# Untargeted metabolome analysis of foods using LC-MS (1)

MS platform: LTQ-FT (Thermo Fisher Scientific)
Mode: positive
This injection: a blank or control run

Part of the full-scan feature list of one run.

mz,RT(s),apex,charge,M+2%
690.526,6072,1.2e4,-,-
613.808,6072,1.1e4,-,-
592.549,6074,4.1e4,1,7
613.791,6080,9.6e3,-,-
394.587,6080,6.3e3,-,-
552.405,6082,8.2e3,-,-
690.503,6084,1.2e4,-,-
789.148,6084,9.1e3,-,-
424.933,6084,6.8e3,-,-
391.284,6084,6.7e3,-,-
690.535,6087,1.1e4,-,-
613.808,6087,1.0e4,-,-
458.278,6090,1.2e4,-,-
482.406,6090,8.1e3,1,-
789.138,6092,7.2e3,-,-
686.542,6094,6.5e3,1,-
760.464,6095,8.6e3,-,-
297.242,6097,6.6e3,-,-
613.798,6100,8.5e3,-,-
789.163,6100,7.3e3,-,-
438.379,6102,6.4e3,-,-
336.326,6103,1.9e4,1,-
613.765,6107,7.9e3,-,-
804.491,6108,9.5e3,-,-
267.268,6108,6.6e3,-,-
642.516,6110,7.6e3,-,-
780.193,6111,9.7e3,1,37
280.264,6111,7.7e3,-,-
592.549,6111,6.3e3,1,-
613.773,6113,1.2e4,-,-
690.493,6113,1.1e4,-,-
789.132,6115,8.8e3,-,-
552.399,6115,7.6e3,-,-
394.572,6115,6.6e3,-,-
613.791,6120,1.1e4,-,-
641.573,6121,6.7e3,1,-
458.278,6123,7.0e3,-,-
1380.936,6123,6.5e3,-,-
671.547,6123,6.3e3,1,-
327.271,6125,1.2e4,-,-
639.557,6126,5.0e4,1,6
965.823,6128,7.7e3,1,-
598.490,6128,6.9e3,-,-
951.844,6130,1.9e4,1,33
267.268,6133,6.8e3,-,-
391.284,6134,6.6e3,-,-
555.175,6136,2.0e4,-,-
690.522,6136,1.1e4,-,-
613.800,6136,1.0e4,-,-
604.406,6136,7.4e3,1,-
613.812,6136,6.3e3,-,-
554.176,6138,7.5e4,1,22
519.139,6138,5.3e4,1,16
520.138,6138,1.5e4,-,-
568.192,6138,7.6e3,1,-
537.150,6139,1.3e4,1,-
690.502,6139,1.2e4,-,-
789.147,6139,9.0e3,-,-
424.929,6139,6.3e3,-,-
267.268,6141,7.3e3,-,-
690.483,6144,1.2e4,-,-
613.765,6144,1.1e4,-,-
666.604,6148,3.8e4,-,-
780.192,6149,2.0e4,1,51
727.144,6149,6.8e3,1,-
794.208,6151,1.5e4,1,33
690.517,6151,1.2e4,-,-
644.592,6151,1.2e4,-,-
552.418,6151,7.9e3,-,-
953.862,6151,7.4e3,1,38
394.588,6151,6.7e3,-,-
613.796,6153,1.2e4,-,-
654.576,6153,9.0e3,1,-
789.163,6153,8.9e3,-,-
653.536,6153,7.4e3,1,-
424.940,6153,6.2e3,-,-
613.787,6154,1.2e4,-,-
789.153,6154,8.8e3,-,-
667.608,6156,1.5e4,-,-
690.508,6156,1.2e4,-,-
678.255,6156,7.8e3,1,-
552.410,6156,7.8e3,-,-
848.517,6156,7.6e3,-,-
424.933,6156,6.8e3,-,-
653.573,6158,1.8e4,-,-
643.588,6161,2.9e4,-,-
690.497,6163,8.0e3,-,-
267.268,6163,7.0e3,-,-
352.321,6164,1.2e4,-,-
613.809,6166,8.3e3,-,-
690.534,6166,8.3e3,-,-
744.584,6168,6.5e3,-,-
267.268,6168,6.2e3,-,-
610.185,6171,1.1e4,-,-
552.401,6171,7.0e3,-,-
377.229,6173,2.1e4,1,-
789.139,6173,7.8e3,-,-
690.495,6179,1.1e4,-,-
700.559,6183,6.8e3,-,-
454.284,6184,6.4e3,-,-
